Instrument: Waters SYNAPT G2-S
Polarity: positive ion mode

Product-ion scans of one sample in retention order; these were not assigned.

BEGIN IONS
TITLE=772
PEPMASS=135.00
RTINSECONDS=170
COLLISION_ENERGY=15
62.99 62
78.98 100
79.32 39
107.01 21
135.00 21
END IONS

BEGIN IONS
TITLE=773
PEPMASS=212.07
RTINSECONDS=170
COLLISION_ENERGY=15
78.98 72
87.08 52
96.04 28
113.03 45
123.18 55
128.06 88
138.94 32
138.94 34
140.12 33
140.94 48
147.03 38
156.95 38
159.03 36
164.99 29
170.02 86
176.05 40
176.06 40
181.01 47
184.72 100
198.16 43
198.79 33
212.07 38
END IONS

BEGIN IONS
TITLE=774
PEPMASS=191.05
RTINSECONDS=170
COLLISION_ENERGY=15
62.99 100
77.00 53
77.57 29
101.00 38
103.01 82
112.99 55
116.99 71
129.02 82
133.02 36
134.06 27
141.02 49
145.04 35
178.06 44
END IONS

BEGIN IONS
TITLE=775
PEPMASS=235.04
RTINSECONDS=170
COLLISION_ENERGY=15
71.03 5
78.98 6
122.02 4
138.94 54
139.93 7
143.50 6
148.10 4
150.04 6
152.11 9
156.95 13
159.03 5
160.96 6
164.95 8
180.98 5
194.96 4
198.05 5
199.06 7
202.07 5
218.99 5
220.97 4
228.49 4
235.04 100
END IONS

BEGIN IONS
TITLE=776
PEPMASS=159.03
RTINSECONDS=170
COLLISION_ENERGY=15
78.98 37
79.05 41
85.01 31
87.02 39
89.00 44
89.15 18
97.00 89
99.02 23
102.00 31
103.01 21
108.00 25
113.00 78
116.99 100
117.26 18
118.99 20
127.01 33
129.03 80
131.00 52
131.04 25
141.03 31
159.03 35
159.04 34
END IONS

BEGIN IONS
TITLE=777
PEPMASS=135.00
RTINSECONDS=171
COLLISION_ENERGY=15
135.00 100
END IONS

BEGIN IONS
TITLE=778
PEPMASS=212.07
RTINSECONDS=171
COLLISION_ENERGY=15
78.98 77
87.02 100
97.07 51
116.01 40
133.00 88
138.94 84
139.94 37
147.03 49
212.01 40
212.16 67
END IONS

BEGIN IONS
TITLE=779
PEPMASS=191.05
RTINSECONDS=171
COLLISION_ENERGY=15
78.98 31
94.97 14
101.00 33
103.01 15
111.02 25
113.00 41
114.97 18
115.01 21
116.01 13
116.99 15
118.99 17
133.00 42
133.02 32
137.09 17
146.07 18
149.01 69
149.02 16
158.03 28
159.03 15
169.12 21
175.29 100
176.32 49
END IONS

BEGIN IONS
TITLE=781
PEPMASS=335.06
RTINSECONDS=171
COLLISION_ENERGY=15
78.98 13
79.05 11
116.99 8
122.95 27
138.94 100
139.94 9
146.94 9
156.95 17
159.03 15
162.97 20
164.95 13
164.95 10
166.93 8
190.96 24
200.98 21
202.96 15
203.00 10
218.99 42
220.97 8
261.03 43
262.04 17
263.03 10
END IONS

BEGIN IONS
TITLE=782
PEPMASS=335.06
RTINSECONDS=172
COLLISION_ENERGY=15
78.98 9
79.05 8
97.94 14
104.94 8
122.95 42
131.00 10
138.94 100
140.93 15
140.95 12
156.95 39
159.03 29
162.97 21
164.95 26
166.93 8
176.99 10
190.96 19
194.96 9
200.98 32
218.99 62
220.97 11
261.03 54
262.04 9
END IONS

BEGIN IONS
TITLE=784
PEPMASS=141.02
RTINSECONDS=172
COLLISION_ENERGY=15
61.76 59
64.01 67
65.84 62
73.62 68
84.03 69
86.88 54
88.75 62
94.66 100
100.20 69
104.93 76
108.39 60
109.18 81
109.22 60
109.26 67
110.30 81
110.36 74
113.10 54
123.40 65
124.44 56
128.64 75
133.30 86
141.03 62
END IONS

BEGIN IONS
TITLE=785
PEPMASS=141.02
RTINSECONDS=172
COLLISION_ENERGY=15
103.01 100
105.00 79
END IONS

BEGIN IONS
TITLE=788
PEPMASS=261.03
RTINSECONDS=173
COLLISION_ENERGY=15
50.51 51
51.66 50
61.58 43
88.93 44
92.85 39
99.01 57
101.49 47
104.98 38
122.95 100
123.79 77
129.67 48
133.29 47
135.99 42
138.94 84
162.97 78
176.94 59
216.92 46
217.53 48
220.43 40
234.82 44
241.04 42
246.42 85
END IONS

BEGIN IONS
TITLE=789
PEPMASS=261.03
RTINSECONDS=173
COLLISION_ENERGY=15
78.98 20
80.69 17
90.20 16
92.66 18
104.94 35
106.95 20
122.03 23
122.94 65
138.94 34
138.94 100
138.97 17
146.27 17
155.13 19
156.95 18
162.97 29
164.95 27
169.84 58
174.97 18
189.36 15
200.98 33
218.99 34
230.08 22
END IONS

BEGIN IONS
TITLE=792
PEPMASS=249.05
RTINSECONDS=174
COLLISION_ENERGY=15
59.05 87
60.16 62
60.56 51
96.52 53
101.03 67
104.13 54
111.63 91
127.22 63
131.43 53
140.26 62
150.08 60
170.63 99
173.88 80
180.04 100
182.05 96
185.70 63
196.50 58
200.05 62
202.33 61
236.31 57
236.33 92
249.05 70
END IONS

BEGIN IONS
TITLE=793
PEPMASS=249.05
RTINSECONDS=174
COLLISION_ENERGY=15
51.75 61
56.51 81
56.64 49
69.35 100
122.95 15
138.37 26
177.04 25
185.76 21
193.13 16
193.92 23
195.09 22
195.53 22
202.68 33
215.06 26
219.98 17
224.44 33
225.12 20
231.04 28
241.74 31
242.04 17
249.05 85
249.22 13
END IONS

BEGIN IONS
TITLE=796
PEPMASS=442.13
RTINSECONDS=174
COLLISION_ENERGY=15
56.44 30
63.44 32
65.71 32
73.80 31
75.20 35
78.98 53
95.47 29
116.99 39
132.00 32
141.02 45
152.45 38
159.03 100
238.20 44
265.98 82
275.65 38
278.13 33
328.86 33
370.13 32
385.23 52
385.93 52
415.84 36
432.12 39
END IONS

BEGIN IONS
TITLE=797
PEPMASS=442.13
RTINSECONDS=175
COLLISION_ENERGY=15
70.65 61
70.69 51
78.98 33
101.18 16
116.99 26
135.00 43
146.37 53
150.51 14
159.03 13
159.03 100
179.04 14
208.22 14
228.03 14
288.59 13
291.82 13
324.98 12
337.54 15
338.13 17
369.70 20
414.17 15
417.85 16
442.36 13
END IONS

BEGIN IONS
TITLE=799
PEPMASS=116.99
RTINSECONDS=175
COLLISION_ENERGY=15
51.26 30
51.54 34
54.93 74
59.67 45
61.49 38
64.36 34
65.97 23
68.87 30
69.21 100
72.59 28
73.21 33
74.09 29
80.48 48
81.43 34
97.16 33
101.87 46
103.32 35
105.94 59
106.66 31
110.61 32
111.78 33
113.03 47
END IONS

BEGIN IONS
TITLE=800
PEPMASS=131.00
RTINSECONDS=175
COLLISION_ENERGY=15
57.01 99
57.34 100
66.32 50
97.29 22
104.99 47
108.07 31
112.99 24
END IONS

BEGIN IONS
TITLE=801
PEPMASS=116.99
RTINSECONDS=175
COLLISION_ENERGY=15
74.60 100
END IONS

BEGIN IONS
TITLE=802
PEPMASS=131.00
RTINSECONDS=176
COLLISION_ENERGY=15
66.03 30
78.98 24
104.99 24
112.99 100
END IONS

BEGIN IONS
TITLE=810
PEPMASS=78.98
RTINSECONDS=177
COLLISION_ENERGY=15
50.07 47
50.14 100
50.20 60
50.90 28
51.81 95
51.97 31
53.57 38
55.89 42
57.49 66
60.19 31
60.70 53
63.09 34
65.71 29
67.28 30
70.31 53
70.85 42
71.94 25
72.01 45
73.76 30
76.15 42
76.58 69
79.14 83
END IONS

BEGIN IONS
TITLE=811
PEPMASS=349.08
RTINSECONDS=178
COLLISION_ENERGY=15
79.05 14
80.98 16
84.93 36
85.22 39
104.94 25
105.13 24
116.99 21
122.95 100
136.96 15
138.94 58
140.95 28
150.98 15
156.94 47
162.97 62
163.97 16
164.95 31
174.97 15
190.96 31
218.99 20
218.99 53
261.03 58
262.03 19
END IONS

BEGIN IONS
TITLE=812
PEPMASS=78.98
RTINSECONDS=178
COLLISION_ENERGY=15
78.14 100
END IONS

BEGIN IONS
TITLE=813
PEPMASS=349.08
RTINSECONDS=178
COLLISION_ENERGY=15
63.09 22
104.94 15
122.94 36
138.94 100
162.97 43
164.95 33
174.97 8
176.95 8
182.97 7
183.96 8
190.96 14
200.98 25
217.01 8
218.99 55
219.99 10
231.03 8
261.03 23
261.04 9
261.65 10
262.03 18
263.03 19
291.27 8
END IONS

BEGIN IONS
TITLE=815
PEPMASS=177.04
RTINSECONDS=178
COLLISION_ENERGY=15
52.18 72
61.01 41
62.59 41
65.54 46
78.95 63
78.98 90
80.67 44
87.02 55
95.65 47
95.97 46
97.88 44
103.01 80
109.39 56
112.27 65
114.38 84
116.99 82
120.43 77
129.02 44
141.02 50
149.65 100
153.63 53
159.03 95
END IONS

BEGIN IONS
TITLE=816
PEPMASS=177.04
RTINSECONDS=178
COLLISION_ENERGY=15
74.01 16
78.98 40
88.98 19
92.20 23
97.00 61
101.00 21
103.01 37
104.99 46
109.07 40
113.03 17
115.01 61
116.99 100
118.98 22
123.00 36
130.03 59
131.00 17
131.01 38
132.01 22
133.02 31
135.00 31
136.01 20
159.03 29
END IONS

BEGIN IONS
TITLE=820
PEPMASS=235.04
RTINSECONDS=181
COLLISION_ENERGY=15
54.47 27
58.64 27
75.62 45
79.05 32
99.66 50
108.28 26
132.45 29
138.94 100
145.22 27
155.48 31
156.95 46
165.96 26
174.77 49
184.09 28
194.46 29
211.75 30
212.27 93
213.61 31
224.70 28
225.96 34
233.08 30
235.04 87
END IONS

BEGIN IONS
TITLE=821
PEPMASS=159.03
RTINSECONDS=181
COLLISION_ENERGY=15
62.98 23
78.98 15
85.00 30
86.98 22
87.02 36
100.99 25
101.00 13
103.01 40
103.20 41
104.99 17
111.02 19
113.00 100
114.00 20
115.01 29
116.99 53
129.02 77
131.00 21
131.01 11
133.95 18
133.98 18
141.02 24
159.03 38
END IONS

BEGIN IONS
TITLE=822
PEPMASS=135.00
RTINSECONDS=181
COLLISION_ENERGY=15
61.30 100
78.98 41
121.03 79
121.09 21
END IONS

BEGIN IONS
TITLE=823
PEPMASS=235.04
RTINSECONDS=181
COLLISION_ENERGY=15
87.02 11
92.24 22
112.77 13
121.93 11
134.08 32
135.71 12
138.94 26
156.94 24
156.95 40
159.03 26
164.95 13
190.96 21
194.95 10
235.04 100
END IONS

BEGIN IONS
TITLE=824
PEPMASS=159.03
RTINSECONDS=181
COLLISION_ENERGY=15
63.99 5
70.33 100
70.37 3
70.45 6
71.05 4
78.98 3
78.98 9
79.98 10
86.05 3
86.98 9
101.00 13
105.99 6
112.99 4
116.01 13
116.99 12
117.99 6
131.00 10
141.02 3
159.03 3
END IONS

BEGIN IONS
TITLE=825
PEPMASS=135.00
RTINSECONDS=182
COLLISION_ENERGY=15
70.46 84
78.98 100
104.99 30
135.00 40
135.10 56
END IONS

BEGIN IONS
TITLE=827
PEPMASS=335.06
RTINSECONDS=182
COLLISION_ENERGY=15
78.98 7
79.05 9
110.71 7
117.00 7
122.95 26
138.94 100
139.94 8
140.94 18
140.95 8
146.95 7
156.95 18
158.95 8
159.03 9
162.97 9
164.95 19
182.98 9
190.96 17
194.96 13
200.98 8
218.99 40
261.03 53
262.03 7
END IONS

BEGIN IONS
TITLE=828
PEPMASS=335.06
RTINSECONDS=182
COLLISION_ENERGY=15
78.98 12
79.05 8
119.95 8
122.95 35
136.96 9
138.94 100
139.94 16
140.93 11
140.95 26
157.95 14
159.03 25
160.03 9
162.97 21
164.95 35
190.96 26
194.96 22
200.98 22
202.96 13
218.99 46
219.99 13
261.03 67
262.03 13
END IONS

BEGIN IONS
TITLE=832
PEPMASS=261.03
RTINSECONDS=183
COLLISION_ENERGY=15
50.36 38
52.90 37
54.27 41
57.72 60
75.99 39
76.51 41
82.90 38
84.53 42
84.82 58
92.28 38
101.98 41
114.98 41
135.96 43
139.30 49
147.09 54
151.75 49
161.16 54
170.43 62
170.56 100
195.61 51
200.92 39
211.24 48
END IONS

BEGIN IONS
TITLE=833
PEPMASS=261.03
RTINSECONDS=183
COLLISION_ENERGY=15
67.42 66
69.04 32
78.98 35
79.05 31
107.05 32
122.94 29
123.49 29
124.94 65
134.94 100
137.80 31
144.12 28
150.23 57
159.04 31
174.95 46
190.96 49
200.98 48
205.08 29
206.09 74
212.53 35
213.19 28
221.00 29
231.06 55
END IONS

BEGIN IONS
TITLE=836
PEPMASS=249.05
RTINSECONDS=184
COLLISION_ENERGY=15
50.21 54
56.89 93
63.34 49
68.52 52
84.70 48
88.63 57
89.71 73
99.57 100
111.03 54
111.92 54
113.43 80
129.13 60
129.73 56
131.75 52
155.75 54
160.20 53
171.54 64
181.27 68
183.41 73
190.12 68
191.56 55
235.28 49
END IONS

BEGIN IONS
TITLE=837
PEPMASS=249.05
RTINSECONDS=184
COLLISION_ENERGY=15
96.07 23
102.95 37
104.83 40
114.05 100
163.55 63
175.97 29
176.51 56
193.03 55
207.09 27
208.09 39
211.77 58
215.05 44
219.69 44
220.14 32
249.05 66
END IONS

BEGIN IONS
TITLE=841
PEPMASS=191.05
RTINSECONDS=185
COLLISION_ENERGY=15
71.04 89
76.89 21
77.00 63
80.82 30
87.02 28
93.01 47
98.44 40
104.01 40
108.88 26
111.00 38
112.68 47
115.01 41
117.03 38
119.00 22
120.50 42
121.29 53
126.98 100
129.54 38
133.02 22
135.00 53
147.08 45
168.59 48
END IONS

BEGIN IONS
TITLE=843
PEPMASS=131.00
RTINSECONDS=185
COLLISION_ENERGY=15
56.12 54
56.86 44
57.74 43
65.40 100
66.10 49
71.80 54
72.39 59
73.08 72
76.33 56
76.50 75
78.98 43
82.62 85
96.05 42
100.49 60
107.01 47
110.51 46
115.81 48
117.70 43
119.31 44
123.64 43
124.82 58
126.13 43
END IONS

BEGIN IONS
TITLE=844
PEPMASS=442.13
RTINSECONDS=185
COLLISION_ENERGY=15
90.21 13
113.47 11
127.23 9
135.00 46
151.69 13
159.03 100
159.97 17
160.03 35
177.05 8
192.58 9
214.84 10
222.36 28
261.04 16
303.17 12
325.61 9
332.47 13
335.07 14
336.08 8
353.58 15
379.99 10
388.84 10
389.30 12
END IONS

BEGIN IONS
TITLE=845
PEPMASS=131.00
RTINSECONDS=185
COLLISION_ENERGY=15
50.44 58
50.72 28
62.98 43
78.98 55
98.72 27
115.79 48
116.99 100
END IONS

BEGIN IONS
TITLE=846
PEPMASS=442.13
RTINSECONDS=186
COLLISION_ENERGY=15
81.06 4
104.99 6
135.00 29
139.67 4
159.03 100
160.03 12
160.04 26
164.95 9
186.05 5
193.10 4
218.99 6
227.42 6
234.64 5
250.75 13
254.88 9
263.10 4
272.12 9
335.06 5
368.31 12
391.01 10
404.35 5
408.52 5
END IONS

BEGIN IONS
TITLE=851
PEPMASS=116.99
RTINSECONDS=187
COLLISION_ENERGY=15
56.42 37
63.67 33
66.76 40
68.17 99
72.59 100
73.05 77
74.48 46
82.99 32
83.57 39
84.51 39
84.82 71
85.14 47
91.61 34
95.05 37
96.49 33
99.20 43
102.31 49
102.93 31
104.21 40
108.60 32
109.93 40
110.14 33
END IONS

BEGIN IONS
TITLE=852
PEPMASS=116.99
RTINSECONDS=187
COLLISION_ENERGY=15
116.99 100
END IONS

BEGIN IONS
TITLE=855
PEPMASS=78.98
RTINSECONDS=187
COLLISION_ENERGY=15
50.02 19
51.63 36
54.19 51
54.28 57
56.78 37
57.52 48
57.75 33
58.96 79
64.04 44
67.05 30
67.12 46
67.14 79
67.85 39
72.78 39
74.11 33
75.52 100
75.65 52
76.13 67
76.46 32
76.69 44
79.02 36
79.09 25
END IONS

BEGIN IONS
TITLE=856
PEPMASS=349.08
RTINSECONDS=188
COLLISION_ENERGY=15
79.05 25
122.95 45
137.39 20
138.94 100
140.96 47
146.94 27
148.96 34
162.97 46
164.95 27
172.95 20
174.97 26
176.99 28
183.98 29
190.96 55
191.96 39
196.65 27
216.97 30
218.99 32
261.03 58
262.04 36
297.34 23
335.06 33
END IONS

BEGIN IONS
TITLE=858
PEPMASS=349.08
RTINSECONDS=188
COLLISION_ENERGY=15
104.94 12
122.95 48
138.94 100
156.95 25
157.95 12
162.97 19
176.97 11
182.51 14
188.99 22
190.96 44
200.98 38
203.00 15
211.04 21
217.01 12
218.99 45
225.19 12
240.89 19
261.03 12
261.03 40
262.03 14
285.12 18
335.06 13
END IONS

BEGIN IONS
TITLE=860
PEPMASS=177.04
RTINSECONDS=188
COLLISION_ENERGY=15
53.54 48
53.77 64
59.37 44
71.49 43
74.04 59
77.27 49
77.80 51
78.11 44
78.98 52
79.33 100
82.42 46
94.37 41
97.43 61
101.42 48
116.99 70
117.66 48
119.04 49
123.51 42
124.98 84
127.13 45
151.56 45
164.30 56
END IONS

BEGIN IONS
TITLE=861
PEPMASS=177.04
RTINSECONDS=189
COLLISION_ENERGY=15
61.70 20
71.05 8
78.00 5
79.05 17
80.99 8
89.00 5
92.99 12
101.23 39
101.46 100
107.01 13
113.00 11
116.99 17
119.98 7
120.07 9
132.00 8
136.06 13
145.40 6
154.08 5
159.03 27
160.03 7
162.84 7
169.07 11
END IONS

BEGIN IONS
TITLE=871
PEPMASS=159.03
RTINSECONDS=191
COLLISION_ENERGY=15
50.96 48
51.10 36
56.93 31
58.76 31
58.88 36
62.98 31
65.97 52
70.64 37
71.55 31
78.98 29
82.32 31
87.02 50
94.96 36
100.73 56
116.99 100
135.25 34
141.02 44
148.10 42
151.56 85
153.44 43
159.03 53
159.04 30
END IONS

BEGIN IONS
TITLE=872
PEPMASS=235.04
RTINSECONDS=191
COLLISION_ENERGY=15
64.44 9
64.80 10
66.79 40
78.98 6
101.01 8
130.37 14
137.27 12
138.94 20
139.13 20
144.06 9
156.94 8
159.03 12
162.87 16
176.95 7
188.47 17
191.97 8
194.96 10
195.14 10
196.09 7
197.83 18
219.02 11
235.03 100
END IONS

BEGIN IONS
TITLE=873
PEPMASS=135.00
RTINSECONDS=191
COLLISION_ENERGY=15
66.92 28
69.65 100
78.25 66
100.19 35
END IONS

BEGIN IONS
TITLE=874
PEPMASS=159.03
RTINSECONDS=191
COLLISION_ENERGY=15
78.98 27
79.74 20
80.98 12
85.00 12
89.00 31
100.99 18
103.01 100
111.02 18
112.99 68
115.01 28
116.99 59
119.01 25
127.01 20
129.70 14
131.01 18
131.04 53
135.34 15
138.85 14
140.02 13
144.84 17
148.29 12
159.03 63
END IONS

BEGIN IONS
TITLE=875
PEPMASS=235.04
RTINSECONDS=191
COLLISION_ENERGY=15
78.98 16
86.05 17
107.87 18
111.01 17
125.08 26
134.06 21
138.94 100
158.95 21
159.04 37
164.95 19
188.98 14
194.84 27
221.08 22
235.04 95
235.04 20
END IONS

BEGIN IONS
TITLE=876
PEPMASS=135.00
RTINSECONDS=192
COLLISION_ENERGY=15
87.84 100
END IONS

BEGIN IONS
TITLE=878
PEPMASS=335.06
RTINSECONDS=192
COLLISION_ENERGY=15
65.14 10
78.98 17
79.05 11
104.94 10
116.99 14
122.95 40
138.94 100
140.95 22
148.96 22
156.95 24
159.03 13
164.95 10
172.96 10
178.97 16
190.96 20
194.96 14
198.97 15
200.98 31
202.96 20
218.99 35
261.03 66
263.03 11
END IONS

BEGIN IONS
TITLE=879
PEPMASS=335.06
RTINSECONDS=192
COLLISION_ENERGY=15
122.95 46
138.94 100
139.94 14
140.95 14
148.96 10
156.94 16
159.03 26
162.97 26
164.95 25
174.95 6
174.97 7
176.95 6
178.96 7
190.96 23
194.96 12
194.96 5
200.98 23
202.96 10
218.99 40
220.97 9
221.97 6
261.03 58
END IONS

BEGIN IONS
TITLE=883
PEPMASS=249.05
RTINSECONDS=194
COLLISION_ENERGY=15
59.84 24
73.18 11
73.60 11
93.47 17
93.93 11
99.21 13
104.94 13
106.06 12
119.66 12
127.42 15
133.81 13
134.46 100
139.14 12
145.89 17
167.15 18
171.36 12
182.81 13
191.09 11
222.87 12
231.30 13
234.37 12
238.50 14
END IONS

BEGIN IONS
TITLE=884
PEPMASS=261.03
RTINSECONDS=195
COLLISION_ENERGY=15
59.64 53
78.98 48
81.06 45
82.05 48
120.85 43
122.95 69
138.94 71
143.22 47
146.68 52
146.94 48
162.68 47
162.97 41
165.99 100
177.95 43
186.06 52
190.96 81
196.11 43
200.98 78
211.71 48
219.99 45
224.64 52
253.96 86
END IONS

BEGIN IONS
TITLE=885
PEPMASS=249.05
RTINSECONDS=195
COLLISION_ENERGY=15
118.04 58
131.06 49
138.09 36
164.95 29
164.95 100
179.08 60
180.06 40
191.06 51
236.88 44
END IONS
